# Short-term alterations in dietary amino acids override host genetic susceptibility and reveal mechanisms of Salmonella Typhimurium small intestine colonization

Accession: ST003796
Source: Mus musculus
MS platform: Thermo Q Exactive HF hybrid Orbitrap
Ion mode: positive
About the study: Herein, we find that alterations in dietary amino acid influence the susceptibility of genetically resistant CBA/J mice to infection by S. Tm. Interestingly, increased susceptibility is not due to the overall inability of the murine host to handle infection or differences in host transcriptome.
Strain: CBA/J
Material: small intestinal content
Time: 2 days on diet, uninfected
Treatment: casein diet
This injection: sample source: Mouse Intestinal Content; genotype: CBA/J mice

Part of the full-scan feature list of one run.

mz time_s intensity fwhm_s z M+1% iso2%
548.3155 272 4.4e5 7 - - -
120.1019 272 2.2e6 4 1 6 -
712.4236 272 5.7e5 6 1 39 -
153.0600 272 3.7e6 2 1 2 -
269.1012 272 5.2e5 6 1 10 -
547.3129 273 2.8e6 7 - - -
565.3420 273 5.3e5 7 1 19 -
118.0861 273 4.9e5 17 1 9 -
510.2883 273 4.8e5 7 - - -
152.0603 273 4.1e5 3 - - -
153.0600 274 3.7e6 3 - - -
362.2170 274 1.6e6 7 1 18 -
153.0537 274 1.2e6 3 - - -
431.0971 275 2.0e6 8 1 23 4
92.0372 275 5.7e5 1 1 6 -
715.0635 275 1.1e6 8 - - -
717.0605 275 6.5e5 7 - - -
709.0723 275 5.6e5 8 - - -
532.2937 276 1.6e6 9 - - -
713.0664 276 1.5e6 8 - - -
711.0693 276 1.1e6 8 - - -
130.0499 277 8.7e5 6 - - -
533.2976 277 4.4e5 10 - - -
549.3202 278 2.1e6 8 1 31 -
375.1872 278 1.8e6 7 1 18 -
190.0710 278 1.4e6 6 - - -
597.2872 279 1.7e6 8 1 29 8
700.3857 279 6.3e5 7 2 87 -
137.0710 279 2.1e6 1 - - -
182.0812 279 1.2e6 2 - - -
74.0964 280 3.7e6 5 - - -
602.3531 280 4.4e5 5 1 37 8
360.2012 280 5.2e5 6 - - -
347.1082 280 4.2e5 4 1 15 -
74.0964 280 3.2e6 2 - - -
182.0813 280 1.3e6 4 - - -
118.0861 280 5.9e5 14 - - -
155.0815 280 6.1e5 5 1 9 -
407.2386 281 2.0e6 6 1 20 -
92.0372 281 7.4e5 33 - - -
346.1607 281 1.8e6 6 1 17 2
326.2072 281 8.3e5 18 1 18 -
148.0427 282 1.3e6 4 - - -
391.2184 283 1.2e6 4 1 13 -
368.1426 283 5.7e5 5 1 17 -
148.0427 283 1.2e6 1 - - -
263.1390 284 1.8e6 6 1 15 -
74.0964 285 3.5e6 2 - - -
371.1923 285 4.9e5 5 - - -
513.2992 285 4.0e5 8 1 30 -
206.1272 286 4.0e5 5 - - -
146.0924 286 2.9e6 2 - - -
189.0740 287 1.1e6 1 - - -
494.8113 287 9.5e5 1 - - -
167.0896 288 9.2e5 1 - - -
347.0904 288 5.6e5 6 1 19 -
332.2177 288 1.8e6 6 1 16 -
712.3191 288 4.8e5 9 - - -
103.0543 289 1.3e6 1 - - -
463.2576 289 5.0e5 7 1 29 -
146.0600 289 1.6e6 2 - - -
174.1364 289 9.4e5 1 - - -
506.2970 289 6.7e5 6 - - -
791.4239 289 5.7e5 6 2 77 -
885.4562 289 4.4e5 6 2 56 -
690.3372 290 6.5e5 8 - - -
103.0543 290 2.8e6 1 - - -
550.3232 290 1.4e6 6 1 33 -
295.1650 290 1.2e6 6 1 16 -
205.0911 290 4.8e5 3 - - -
281.0986 290 3.9e5 5 - - -
433.2442 290 4.9e5 18 1 30 -
207.1036 290 4.5e5 3 - - -
157.0760 291 1.8e6 6 1 12 -
782.9107 291 6.6e5 7 2 103 -
175.0866 291 4.0e5 6 - - -
884.9555 291 4.9e5 6 - - -
159.0917 291 3.5e6 4 1 13 -
192.0927 291 8.0e5 6 - - -
170.0600 291 6.8e5 6 1 14 -
130.0650 291 6.6e5 7 - - -
207.1038 291 6.3e5 4 - - -
510.3283 291 5.9e5 10 - - -
128.1309 291 2.4e6 2 - - -
132.0807 291 1.2e6 6 - - -
221.0919 291 5.8e5 6 - - -
334.1794 291 5.1e5 4 1 20 -
144.0808 292 1.7e6 6 1 13 -
206.0945 292 7.3e5 7 - - -
218.0923 292 5.6e5 6 - - -
146.0600 292 2.9e6 5 1 11 -
166.0818 292 1.6e6 2 - - -
385.2441 292 7.7e5 17 - - -
865.4501 292 5.1e5 4 1 52 -
793.9016 292 4.8e5 6 2 104 -
302.2071 292 2.7e6 8 1 14 -
412.2054 292 1.9e6 5 1 24 -
492.2812 292 1.9e6 5 1 33 -
104.1070 292 1.8e6 4 - - -
310.1734 292 1.8e6 5 1 14 -
431.1686 292 6.7e5 6 1 30 -
143.0729 292 4.5e5 6 - - -
563.3182 292 6.4e5 5 - - -
399.2599 292 5.1e5 8 - - -
93.0701 292 4.1e5 3 - - -
373.2442 293 1.2e6 11 - - -
865.9515 293 4.5e5 6 - - -
209.1221 293 4.4e5 5 1 23 -
359.2285 293 2.2e6 9 1 18 -
358.1604 293 2.1e6 6 1 19 -
562.2503 293 1.8e6 5 1 30 -
314.2070 293 8.2e5 9 - - -
453.2703 293 7.5e5 5 - - -
381.2104 293 7.0e5 9 - - -
228.0823 293 6.1e5 7 - - -
121.0777 293 5.5e5 5 - - -
742.3699 293 3.9e5 5 - - -
118.0650 293 3.7e6 4 - - -
149.0597 293 2.1e6 7 1 11 -
173.1302 293 1.1e6 2 - - -
107.0491 293 1.7e6 7 - - -
380.1424 293 1.6e6 5 1 23 -
324.1890 293 5.9e5 9 - - -
205.1033 293 5.6e5 3 - - -
523.2395 294 1.4e6 5 1 22 -
421.2437 294 4.2e5 5 - - -
558.2364 294 4.1e5 6 1 52 -
118.0650 294 3.8e6 2 - - -
168.0904 294 1.4e6 6 1 16 -
91.0545 294 1.4e6 6 - - -
173.1302 294 1.4e6 1 - - -
249.0609 294 8.0e5 7 - - -
612.3709 294 6.0e5 5 - - -
617.2713 294 5.7e5 5 1 42 -
235.1188 294 5.4e5 9 - - -
243.0529 294 4.1e5 4 - - -
131.0491 295 2.8e6 6 - - -
166.6297 295 5.8e5 7 - - -
387.2597 295 1.9e6 5 1 20 -
104.0576 295 1.1e6 7 - - -
127.1246 295 1.0e6 4 - - -
681.3773 295 8.6e5 7 - - -
93.0701 295 5.3e5 3 - - -
366.1656 295 4.9e5 5 1 21 -
230.0978 295 4.8e5 7 1 21 -
77.0386 295 4.4e5 6 - - -
481.2573 295 6.2e5 5 1 26 -
165.5454 295 6.1e5 7 - - -
544.3338 295 6.1e5 5 - - -
215.1389 295 4.4e5 7 - - -
166.0825 295 2.1e6 6 - - -
166.0895 295 1.6e6 7 1 9 -
173.1302 295 1.3e6 3 - - -
166.0916 295 9.3e5 4 1 16 -
447.1870 295 4.8e5 18 - - -
127.1246 296 1.0e6 3 - - -
218.1580 296 7.0e5 5 - - -
166.0957 296 5.9e5 2 - - -
388.1839 296 3.9e5 4 - - -
129.1342 296 6.4e5 6 - - -
409.2417 296 5.1e5 5 - - -
366.2021 296 6.4e5 6 1 27 -
146.1175 296 3.3e6 2 - - -
189.0739 296 2.2e6 3 - - -
239.1365 296 5.8e5 5 - - -
524.2534 297 1.4e6 5 - - -
630.3816 297 1.3e6 4 1 33 7
469.1690 297 4.0e5 12 - - -
652.3634 297 5.9e5 4 1 42 -
546.2355 297 5.3e5 4 1 32 -
451.2523 297 1.5e6 8 1 24 4
560.2623 297 4.7e5 6 1 35 -
210.0501 297 5.3e5 6 - - -
166.0824 298 1.1e6 2 - - -
494.8114 298 4.2e5 1 - - -
789.4497 300 6.6e5 7 1 47 -
417.2703 300 5.0e5 6 - - -
320.1636 300 9.2e5 6 1 17 -
393.2128 300 5.1e5 6 - - -
132.0940 300 3.9e5 1 - - -
132.0987 300 1.7e6 2 - - -
132.1130 301 3.9e5 1 - - -
400.1864 301 6.0e5 5 1 25 -
647.3930 301 1.0e6 7 1 40 9
793.4509 301 4.7e5 4 - - -
164.1282 301 4.0e5 6 - - -
264.1422 302 1.5e6 7 - - -
285.1207 302 1.2e6 7 - - -
679.3829 302 6.3e5 7 - - -
262.1647 302 4.3e5 5 - - -
132.4872 302 7.3e5 6 - - -
778.4875 302 5.1e5 7 - - -
131.7164 302 4.2e5 6 - - -
141.0658 303 1.8e6 6 1 8 -
123.0551 303 5.7e5 5 - - -
576.2573 303 4.7e5 5 - - -
131.7181 303 7.1e5 6 - - -
302.1497 303 2.0e6 7 1 18 -
456.2812 303 9.7e5 8 - - -
534.2956 303 6.4e5 6 1 29 -
